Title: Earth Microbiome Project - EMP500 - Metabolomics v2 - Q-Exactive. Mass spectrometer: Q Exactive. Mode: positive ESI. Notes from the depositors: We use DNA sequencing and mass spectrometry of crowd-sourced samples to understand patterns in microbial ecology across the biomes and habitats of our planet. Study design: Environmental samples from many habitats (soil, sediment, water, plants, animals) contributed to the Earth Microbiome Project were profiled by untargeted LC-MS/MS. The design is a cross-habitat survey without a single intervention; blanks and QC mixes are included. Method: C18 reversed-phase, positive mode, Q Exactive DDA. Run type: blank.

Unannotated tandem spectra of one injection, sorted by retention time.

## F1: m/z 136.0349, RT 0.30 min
63.0268 (2), 73.0286 (3), 75.9357 (9), 76.9332 (8), 80.9926 (3), 81.0696 (2), 84.9599 (5), 93.9458 (5), 97.0079 (14), 99.0033 (16), 103.8522 (2), 104.0087 (4), 113.0189 (43), 117.9594 (10), 122.0192 (100), 122.9641 (2), 136.0348 (31)

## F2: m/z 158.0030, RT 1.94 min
55.9039 (5), 55.9349 (16), 74.9377 (7), 78.9973 (11), 90.9767 (25), 97.0081 (40), 106.9919 (52), 115.9642 (21), 116.9620 (14), 117.9593 (17), 125.0026 (100), 128.9509 (21), 134.9727 (10), 153.9573 (8)

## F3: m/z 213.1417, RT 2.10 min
129.0475 (20), 145.0426 (32), 179.0995 (8), 195.1314 (19), 197.1098 (13), 213.1419 (100)

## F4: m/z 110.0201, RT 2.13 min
67.0545 (6), 72.9375 (3), 77.9989 (16), 81.0700 (2), 86.0067 (3), 87.0041 (100), 88.0042 (3), 90.9478 (3), 96.0093 (10)

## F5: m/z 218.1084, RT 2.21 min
75.0613 (3), 79.9796 (4), 82.9449 (4), 111.9089 (4), 200.9035 (4), 203.0850 (28), 218.1090 (100)

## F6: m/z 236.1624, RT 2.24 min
66.9952 (3), 90.9766 (14), 202.9317 (4), 223.8994 (4), 236.1619 (100)

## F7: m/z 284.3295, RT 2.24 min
60.0813 (7), 98.9216 (4), 106.1353 (4), 284.3309 (100)

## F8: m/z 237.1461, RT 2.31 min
50.0208 (5), 61.9716 (5), 90.9766 (24), 103.8498 (9), 127.0365 (11), 237.1460 (100)

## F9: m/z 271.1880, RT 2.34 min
100.0755 (5), 242.0770 (2), 254.2481 (29), 271.1880 (100)

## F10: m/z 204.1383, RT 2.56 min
72.9374 (7), 112.9670 (2), 113.9637 (100), 131.9742 (41), 154.9904 (10), 161.0961 (25), 162.0994 (6), 175.1118 (5), 204.1383 (36)

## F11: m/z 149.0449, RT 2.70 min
65.0189 (29), 78.9745 (33), 79.9634 (33), 91.0575 (65), 93.0365 (39), 105.0332 (100), 149.0449 (96)

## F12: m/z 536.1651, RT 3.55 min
73.0471 (17), 91.0574 (24), 149.0449 (19), 167.0553 (42), 221.0843 (3), 223.0642 (6), 225.0430 (8), 239.0948 (11), 281.0509 (15), 283.0302 (5), 299.0615 (100), 300.0626 (12), 344.9764 (15), 359.0269 (9), 415.0354 (8), 503.1036 (2)

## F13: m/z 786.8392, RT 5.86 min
64.9778 (40), 64.9805 (6), 90.9767 (15), 101.9165 (7), 174.9529 (100), 194.7651 (7), 200.9519 (41), 242.9403 (18), 310.9287 (32), 378.9166 (17), 446.9028 (10), 631.2388 (8)

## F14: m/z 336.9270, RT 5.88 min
64.9778 (100), 90.9767 (2), 200.9520 (12)

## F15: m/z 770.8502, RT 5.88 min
55.9752 (3), 76.0085 (4), 90.9767 (44), 158.9641 (51), 168.0116 (5), 202.0818 (4), 214.8812 (4), 226.9514 (100), 362.9253 (13), 556.0145 (5)

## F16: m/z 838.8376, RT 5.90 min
90.9767 (36), 150.9298 (4), 158.9641 (55), 226.9516 (100), 294.9391 (6), 315.1241 (4), 362.9259 (26), 430.9116 (10), 705.5367 (5)

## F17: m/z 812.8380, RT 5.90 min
61.9361 (6), 64.9777 (57), 69.9290 (5), 90.9768 (16), 158.9642 (9), 200.9520 (100), 218.9176 (6), 226.9506 (13), 240.7308 (7), 247.0744 (6), 336.9265 (22), 351.7782 (7), 404.9113 (8), 595.3452 (7), 702.4337 (8), 770.5989 (9)

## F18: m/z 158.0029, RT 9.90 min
55.9348 (10), 74.9378 (10), 78.9973 (10), 90.9766 (15), 97.0076 (31), 100.0760 (6), 106.9919 (45), 115.9641 (15), 116.9614 (9), 117.9597 (16), 125.0024 (100), 128.9511 (15), 135.9453 (11), 146.9617 (12), 150.8231 (6), 152.0039 (6)

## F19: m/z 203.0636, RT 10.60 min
50.9426 (4), 52.9444 (4), 99.0337 (5), 111.9682 (31), 129.9786 (11), 203.0636 (100)

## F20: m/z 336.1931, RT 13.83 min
64.9778 (100), 90.9768 (3), 107.0603 (6), 124.0870 (3), 148.0868 (3), 200.9527 (15), 213.1132 (3), 230.1407 (5), 254.1397 (3), 336.1930 (93)

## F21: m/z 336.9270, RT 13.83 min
64.9778 (100), 107.0603 (4), 200.9523 (15), 213.1130 (2), 230.1388 (2), 254.1392 (3)

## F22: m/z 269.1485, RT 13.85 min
64.9779 (17), 185.1397 (6), 197.8456 (6), 217.0805 (8), 228.1213 (19), 267.1246 (9), 269.1491 (100)

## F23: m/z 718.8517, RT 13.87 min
64.9778 (46), 66.9078 (6), 84.9811 (6), 109.0240 (7), 118.9581 (9), 174.9531 (100), 197.8673 (7), 200.9524 (37), 242.9404 (7), 307.2458 (7), 310.9276 (21), 378.9146 (16), 650.3677 (8)

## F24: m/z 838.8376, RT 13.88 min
51.0722 (4), 61.9380 (4), 68.8972 (4), 74.0585 (4), 90.9767 (32), 158.9644 (39), 163.9167 (5), 226.0164 (4), 226.2782 (4), 226.9514 (100), 362.9254 (13), 430.9131 (8)

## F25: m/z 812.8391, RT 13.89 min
63.9657 (5), 64.9778 (45), 85.1045 (5), 90.9765 (13), 127.9701 (5), 186.8338 (6), 200.9522 (100), 226.9510 (8), 336.9268 (24), 347.6647 (5), 372.4098 (7), 404.9155 (7)

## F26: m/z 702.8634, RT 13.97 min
67.0078 (5), 90.9766 (50), 125.9268 (6), 158.9639 (39), 226.9516 (100), 362.9268 (15), 424.0362 (7), 511.4694 (7)
